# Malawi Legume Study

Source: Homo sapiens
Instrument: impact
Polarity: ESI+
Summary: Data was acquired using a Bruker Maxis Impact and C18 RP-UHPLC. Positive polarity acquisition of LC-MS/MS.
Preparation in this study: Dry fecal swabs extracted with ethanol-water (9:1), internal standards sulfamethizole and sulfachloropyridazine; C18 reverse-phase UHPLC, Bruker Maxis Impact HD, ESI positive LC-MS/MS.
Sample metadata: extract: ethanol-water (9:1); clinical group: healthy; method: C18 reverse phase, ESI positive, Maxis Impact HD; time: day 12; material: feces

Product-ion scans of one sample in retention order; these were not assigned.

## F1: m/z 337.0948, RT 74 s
```text
ion 118.0669: 41.8
ion 130.0690: 37.3
ion 189.1259: 50.8
ion 189.1744: 38.8
ion 192.1014: 100.0
ion 251.9336: 47.8
ion 263.0643: 47.8
ion 306.2319: 50.8
ion 310.1193: 38.8
ion 331.2141: 74.6
```

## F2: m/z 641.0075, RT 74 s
```text
ion 83.0256: 65.8
ion 258.0287: 61.0
ion 320.9852: 68.3
ion 331.1995: 58.5
ion 332.2209: 92.7
ion 442.3006: 65.8
ion 533.2435: 78.0
ion 540.0001: 61.0
ion 568.7818: 75.6
ion 622.0167: 100.0
```

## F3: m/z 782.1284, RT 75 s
```text
ion 143.0759: 4.6
ion 144.0838: 100.0
ion 159.0677: 6.6
ion 161.1080: 75.5
ion 162.1103: 4.7
ion 568.6823: 4.4
ion 621.9766: 5.0
ion 622.0291: 21.0
ion 623.0294: 5.4
ion 636.9546: 5.0
```

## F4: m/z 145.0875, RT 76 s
```text
ion 84.9636: 100.0
ion 115.0572: 65.7
ion 117.0019: 38.6
ion 117.0589: 34.3
ion 122.0207: 34.3
ion 128.0562: 44.3
ion 134.0141: 34.3
ion 142.0699: 30.0
ion 143.0766: 75.7
ion 145.0913: 78.5
```

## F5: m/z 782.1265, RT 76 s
```text
ion 117.0760: 6.1
ion 144.0831: 100.0
ion 145.0863: 13.4
ion 161.1122: 53.5
ion 162.1133: 9.1
ion 456.5329: 3.9
ion 494.5003: 4.1
ion 621.9490: 5.1
ion 622.0307: 25.5
ion 679.5667: 4.2
```

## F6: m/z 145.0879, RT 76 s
```text
ion 91.0608: 29.5
ion 98.9948: 23.9
ion 110.0353: 29.5
ion 115.0563: 20.5
ion 116.0043: 19.3
ion 117.0732: 85.2
ion 122.0231: 20.5
ion 127.0445: 25.0
ion 130.0352: 44.3
ion 145.0868: 100.0
```

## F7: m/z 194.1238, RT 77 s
```text
ion 128.9799: 8.7
ion 135.0456: 24.0
ion 136.0514: 8.4
ion 150.0325: 10.6
ion 152.9596: 6.5
ion 153.9544: 14.4
ion 170.0040: 8.7
ion 179.1140: 7.1
ion 181.1155: 6.8
ion 194.1212: 100.0
```

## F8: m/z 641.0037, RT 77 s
```text
ion 152.1145: 27.4
ion 229.9269: 29.2
ion 265.9621: 24.5
ion 284.9854: 22.6
ion 402.0475: 30.2
ion 546.4668: 26.4
ion 557.9850: 24.5
ion 622.0121: 25.5
ion 639.1825: 23.6
ion 641.0045: 100.0
```

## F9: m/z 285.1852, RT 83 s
```text
ion 109.1081: 8.7
ion 113.1354: 9.0
ion 117.0977: 11.6
ion 123.0874: 9.0
ion 142.1259: 100.0
ion 149.1383: 9.3
ion 195.1838: 9.0
ion 204.0556: 9.3
ion 262.9966: 10.4
ion 268.0207: 10.7
```

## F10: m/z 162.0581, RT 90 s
```text
ion 84.9596: 7.0
ion 105.0334: 6.2
ion 110.0171: 8.9
ion 116.0525: 5.7
ion 128.9885: 5.9
ion 138.9865: 7.0
ion 162.0567: 100.0
```

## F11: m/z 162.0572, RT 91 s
```text
ion 102.0577: 6.0
ion 116.0527: 17.2
ion 116.9673: 5.1
ion 116.9900: 4.6
ion 119.0171: 5.3
ion 134.0561: 6.5
ion 144.0570: 4.2
ion 144.0864: 4.9
ion 160.0349: 5.6
ion 162.0570: 100.0
```

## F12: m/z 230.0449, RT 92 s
```text
ion 97.9981: 12.8
ion 101.0659: 6.9
ion 103.0738: 6.4
ion 109.1035: 7.9
ion 206.1354: 8.2
ion 207.0271: 7.2
ion 209.9511: 5.9
ion 219.0128: 6.6
ion 226.0410: 4.9
ion 230.0445: 100.0
```

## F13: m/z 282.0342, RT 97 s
```text
ion 79.0580: 12.7
ion 111.1221: 8.9
ion 120.0825: 11.7
ion 122.1090: 8.9
ion 142.1261: 100.0
ion 149.1347: 12.1
ion 221.0872: 8.9
ion 263.2393: 22.9
ion 265.2685: 11.7
ion 282.0345: 13.3
```

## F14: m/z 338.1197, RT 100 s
```text
ion 98.8613: 30.5
ion 130.0676: 59.0
ion 173.0656: 26.7
ion 176.0741: 24.8
ion 212.0889: 23.8
ion 279.0929: 25.7
ion 290.0312: 23.8
ion 304.9923: 25.7
ion 331.2256: 41.0
ion 338.1147: 100.0
```

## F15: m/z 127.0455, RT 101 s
```text
ion 84.9649: 66.9
ion 102.9790: 24.8
ion 108.0463: 7.6
ion 127.0418: 100.0
```

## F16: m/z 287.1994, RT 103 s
```text
ion 100.0822: 5.7
ion 115.1305: 5.5
ion 116.0753: 4.3
ion 142.1251: 100.0
ion 143.1300: 11.7
ion 173.0147: 5.2
ion 190.0576: 5.6
ion 272.2580: 7.1
ion 275.0230: 4.4
ion 285.1781: 11.5
```

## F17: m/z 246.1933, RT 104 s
```text
ion 85.0323: 5.9
ion 86.1025: 100.0
ion 98.9922: 6.7
ion 121.0909: 5.9
ion 132.1086: 14.4
ion 161.0300: 9.3
ion 195.0229: 8.3
ion 199.1840: 9.9
ion 205.0137: 13.1
ion 237.0899: 6.1
```

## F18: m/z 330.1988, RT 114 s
```text
ion 86.1039: 65.7
ion 110.0752: 53.8
ion 156.0809: 55.4
ion 157.0819: 21.9
ion 183.1510: 59.8
ion 195.1146: 35.9
ion 211.1479: 55.0
ion 225.1361: 35.4
ion 274.1553: 100.0
ion 330.1994: 62.9
```

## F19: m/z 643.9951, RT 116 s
```text
ion 150.0814: 39.0
ion 330.2086: 40.3
ion 332.0463: 45.5
ion 334.9105: 40.3
ion 354.8533: 39.0
ion 438.8327: 39.0
ion 528.5080: 40.3
ion 602.0143: 89.6
ion 622.0219: 75.3
ion 640.9922: 100.0
```

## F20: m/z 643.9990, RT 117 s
```text
ion 247.0808: 65.2
ion 268.0806: 100.0
ion 274.1640: 73.9
ion 330.2012: 76.1
ion 372.1286: 84.8
ion 516.1576: 78.3
ion 602.0604: 95.7
ion 604.1965: 65.2
ion 640.9837: 93.5
ion 641.4994: 84.8
```

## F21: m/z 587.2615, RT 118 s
```text
ion 75.0483: 23.7
ion 138.0606: 18.1
ion 144.0693: 30.2
ion 186.0803: 55.0
ion 204.0883: 100.0
ion 229.1587: 18.9
ion 231.0991: 22.9
ion 366.1461: 36.6
ion 459.2480: 31.8
ion 585.3107: 23.4
```

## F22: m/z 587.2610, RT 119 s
```text
ion 126.0568: 42.9
ion 144.0686: 37.1
ion 168.0677: 11.7
ion 186.0787: 65.3
ion 203.1061: 20.0
ion 204.0903: 100.0
ion 231.0976: 26.2
ion 344.1739: 18.0
ion 366.1379: 31.7
ion 459.2455: 28.4
```

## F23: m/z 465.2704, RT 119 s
```text
ion 126.0975: 100.0
ion 132.0254: 9.4
ion 219.0869: 11.0
ion 325.1103: 10.3
ion 337.1771: 10.0
ion 404.9700: 9.7
ion 434.9866: 11.9
ion 443.1552: 10.7
ion 444.1871: 12.9
ion 465.2691: 47.7
```

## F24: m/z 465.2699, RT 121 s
```text
ion 126.0959: 64.4
ion 127.0938: 4.3
ion 199.0776: 6.1
ion 251.1442: 14.0
ion 288.0513: 4.3
ion 302.0875: 4.3
ion 339.2203: 6.8
ion 430.1940: 5.8
ion 460.2015: 5.9
ion 465.2695: 100.0
```

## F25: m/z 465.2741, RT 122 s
```text
ion 121.0868: 5.5
ion 126.0950: 84.1
ion 127.1027: 8.0
ion 166.0668: 6.5
ion 223.1469: 6.3
ion 251.1415: 10.4
ion 388.8802: 5.6
ion 431.2585: 7.3
ion 462.7047: 5.1
ion 465.2697: 100.0
```

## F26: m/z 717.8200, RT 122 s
```text
ion 126.0612: 20.0
ion 138.0602: 78.8
ion 144.0712: 14.2
ion 168.0661: 18.2
ion 204.0877: 69.7
ion 366.1376: 100.0
ion 367.1478: 20.3
ion 368.1282: 13.6
ion 637.2987: 17.0
ion 704.3601: 20.6
```

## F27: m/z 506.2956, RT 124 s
```text
ion 98.0642: 13.1
ion 126.0588: 40.1
ion 195.1195: 10.5
ion 215.1417: 22.5
ion 216.1439: 9.9
ion 312.1577: 11.0
ion 312.1915: 41.1
ion 409.2377: 10.2
ion 451.9269: 11.0
ion 506.2961: 100.0
```

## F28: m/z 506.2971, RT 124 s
```text
ion 126.0593: 33.7
ion 195.1158: 17.2
ion 215.1422: 36.2
ion 267.0589: 11.4
ion 312.1899: 22.8
ion 313.1852: 10.7
ion 345.1211: 10.5
ion 409.2458: 12.5
ion 478.7809: 13.4
ion 506.2977: 100.0
```

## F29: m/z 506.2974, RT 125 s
```text
ion 126.0569: 9.8
ion 215.1414: 32.6
ion 276.1235: 8.7
ion 312.1906: 38.0
ion 323.7604: 11.1
ion 360.8936: 8.0
ion 409.2426: 15.4
ion 429.9264: 8.5
ion 461.8647: 8.0
ion 506.2971: 100.0
```

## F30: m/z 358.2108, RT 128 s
```text
ion 126.0572: 7.0
ion 142.1264: 100.0
ion 143.1222: 7.9
ion 156.0783: 8.7
ion 195.0968: 6.5
ion 207.1205: 6.0
ion 239.1855: 7.7
ion 294.1771: 8.2
ion 352.2059: 8.2
ion 358.2069: 23.7
```
